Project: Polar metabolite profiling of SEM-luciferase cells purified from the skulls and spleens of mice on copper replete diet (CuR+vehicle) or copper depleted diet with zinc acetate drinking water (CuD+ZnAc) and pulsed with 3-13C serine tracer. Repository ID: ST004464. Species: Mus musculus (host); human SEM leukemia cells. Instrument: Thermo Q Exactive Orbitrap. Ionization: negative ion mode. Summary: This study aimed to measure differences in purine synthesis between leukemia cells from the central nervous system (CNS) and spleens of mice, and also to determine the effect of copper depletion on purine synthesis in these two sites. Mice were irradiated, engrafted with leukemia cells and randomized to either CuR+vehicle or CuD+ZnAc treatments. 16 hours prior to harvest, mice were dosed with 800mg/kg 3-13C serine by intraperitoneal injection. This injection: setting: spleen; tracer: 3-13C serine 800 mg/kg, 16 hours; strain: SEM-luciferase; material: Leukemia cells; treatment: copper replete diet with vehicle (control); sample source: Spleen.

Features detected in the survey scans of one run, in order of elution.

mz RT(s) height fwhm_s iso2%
313.034 379 2.2e5 9 -
127.004 380 2.0e6 5 -
260.055 380 1.2e6 15 -
347.027 380 9.4e5 37 -
182.996 380 8.3e5 25 -
215.020 380 7.0e5 15 -
370.060 380 5.7e5 24 -
313.166 380 4.5e5 64 -
241.036 380 4.3e5 26 -
108.004 380 3.2e5 26 -
246.006 380 2.6e5 13 -
393.069 380 2.5e5 23 -
281.016 380 2.1e5 13 -
212.076 381 9.1e5 63 -
341.173 381 4.9e5 13 -
478.090 381 4.8e5 17 -
196.029 381 3.7e5 38 -
129.092 381 3.1e5 21 -
278.061 381 2.3e5 11 -
207.030 382 6.6e5 37 -
144.031 382 5.7e5 36 -
200.018 382 4.4e5 7 -
163.077 382 4.0e5 61 -
112.004 382 2.2e5 21 -
255.234 383 4.6e6 67 -
112.988 383 3.3e6 11 -
170.994 383 1.1e6 14 -
212.024 383 1.1e6 14 -
199.025 383 4.2e5 40 -
101.061 383 3.9e5 70 -
297.245 383 3.0e5 41 -
432.084 383 2.1e5 14 -
378.136 385 2.4e6 15 -
326.189 385 1.8e6 71 -
100.004 385 1.3e6 75 -
217.036 385 6.8e5 36 -
593.119 385 6.3e5 13 -
125.901 385 5.9e5 18 -
194.992 385 5.7e5 38 -
284.269 385 5.4e5 44 -
283.069 385 5.3e5 16 -
251.078 385 4.6e5 26 -
259.005 385 4.0e5 11 -
341.197 385 4.0e5 44 -
139.004 385 3.7e5 32 -
213.992 385 2.9e5 18 -
125.007 385 2.8e5 13 -
145.015 386 4.4e6 5 -
220.120 386 5.8e5 21 -
575.109 386 4.5e5 16 -
319.021 386 3.0e5 18 -
127.898 386 2.9e5 6 -
237.078 386 2.2e5 15 -
157.124 387 1.1e6 64 -
196.062 387 5.5e5 14 -
235.047 387 5.4e5 24 -
181.015 387 3.4e5 18 -
471.101 387 3.2e5 5 -
556.073 387 3.0e5 15 -
205.072 387 2.8e5 8 -
142.981 387 2.7e5 10 -
215.057 387 2.4e5 22 -
295.886 388 2.3e6 55 -
226.040 388 6.1e5 25 -
474.088 388 4.6e5 21 -
367.008 388 3.7e5 46 -
415.010 388 3.2e5 26 -
189.052 388 3.1e5 28 -
398.968 388 2.6e5 8 -
195.031 388 2.2e5 14 -
297.884 389 1.6e6 56 -
123.902 389 1.5e6 53 -
135.045 389 1.4e6 45 -
340.205 389 1.1e6 67 -
305.052 389 1.1e6 39 -
112.012 389 5.8e5 45 -
287.965 389 3.1e5 8 -
818.560 389 2.3e5 16 -
844.577 389 2.1e5 9 -
99.009 390 4.3e6 13 -
222.099 390 8.5e5 17 -
257.031 390 8.2e5 24 -
260.049 390 6.2e5 24 -
125.900 390 5.7e5 6 -
369.101 390 5.3e5 21 -
459.060 390 3.1e5 18 -
140.036 390 2.9e5 37 -
425.059 390 2.9e5 16 -
517.212 390 2.8e5 23 -
608.976 390 2.5e5 10 -
167.989 390 2.4e5 9 -
146.083 391 6.8e5 21 -
200.018 391 5.4e5 5 -
152.036 391 4.8e5 92 -
229.036 391 4.2e5 25 -
405.049 391 3.9e5 24 -
257.997 391 3.3e5 10 -
129.039 391 3.0e5 17 -
126.986 391 2.9e5 8 -
398.957 391 2.6e5 21 -
435.080 391 2.5e5 9 -
191.057 391 2.1e5 7 -
291.009 393 8.2e5 17 -
152.981 393 6.6e5 44 -
505.066 393 5.5e5 18 -
163.062 393 4.2e5 33 -
351.142 393 4.2e5 15 -
299.881 393 3.7e5 53 -
821.578 393 3.6e5 46 -
334.999 393 2.8e5 9 -
361.079 394 7.6e5 23 -
244.008 394 5.5e5 15 -
408.061 394 3.5e5 26 -
386.036 394 3.3e5 18 -
171.067 394 2.6e5 31 -
132.057 394 2.5e5 10 -
160.026 394 1.8e5 8 -
131.035 395 9.4e5 21 -
145.051 395 3.5e5 21 -
404.046 395 3.2e5 17 -
351.013 395 2.5e5 23 -
118.015 395 2.4e5 10 -
141.020 396 1.2e6 15 -
148.034 396 9.9e5 86 -
151.997 396 9.1e5 13 -
405.086 396 7.1e5 41 -
325.999 396 5.8e5 17 -
125.900 396 5.2e5 7 -
223.047 396 3.9e5 24 -
135.971 396 3.6e5 43 -
203.057 396 2.9e5 15 -
175.062 396 2.6e5 13 -
129.031 396 2.6e5 22 -
123.057 396 2.0e5 8 -
383.116 397 3.6e6 17 -
382.064 397 9.5e5 28 -
110.025 397 9.4e5 117 -
85.005 397 8.0e5 52 -
331.049 397 6.7e5 22 -
245.115 397 5.8e5 24 -
364.054 397 5.1e5 41 -
451.092 397 4.6e5 13 -
281.249 397 3.4e5 51 -
427.055 397 3.3e5 8 -
584.978 397 2.8e5 33 -
503.197 397 2.8e5 16 -
229.997 397 2.8e5 22 -
587.998 397 2.4e5 12 -
375.058 397 2.2e5 5 -
396.971 398 1.5e6 26 -
191.040 398 1.2e6 60 -
162.041 398 8.0e5 49 -
298.157 398 4.5e5 56 -
231.983 398 3.0e5 8 -
132.031 398 2.9e5 23 -
125.002 398 2.3e5 15 -
111.020 400 1.9e6 16 -
151.997 400 9.0e5 8 -
173.094 400 7.5e5 16 -
394.945 400 4.8e5 5 -
253.094 400 4.3e5 18 -
243.063 400 3.6e5 25 -
379.090 400 2.9e5 33 -
212.018 400 2.8e5 29 -
251.998 400 2.6e5 14 -
377.074 400 2.1e5 11 -
100.986 401 1.0e6 41 -
249.062 401 8.2e5 46 -
269.213 401 4.5e5 74 -
389.074 401 3.2e5 12 -
394.932 401 2.5e5 11 -
389.055 401 2.3e5 9 -
153.992 401 2.2e5 8 -
398.968 401 2.1e5 8 -
130.051 401 1.8e5 11 -
221.155 401 1.8e5 9 -
155.001 402 1.2e6 9 -
109.041 402 6.3e5 33 -
106.041 402 5.5e5 36 -
136.992 402 3.2e5 61 -
300.018 402 3.0e5 23 -
200.018 402 2.8e5 16 -
455.083 402 2.8e5 17 -
378.074 402 2.8e5 7 -
129.092 402 1.9e5 8 -
359.050 403 1.3e6 12 -
379.071 403 1.1e6 15 -
331.068 403 6.0e5 22 -
381.033 403 5.2e5 52 -
391.090 403 3.8e5 29 -
247.995 403 3.3e5 22 -
562.996 403 3.0e5 10 -
101.036 403 2.5e5 14 -
394.069 403 2.2e5 8 -
131.018 404 5.1e5 41 -
390.050 404 4.4e5 26 -
397.081 404 4.0e5 14 -
192.041 404 2.4e5 7 -
330.062 404 2.3e5 8 -
129.025 404 1.9e5 14 -
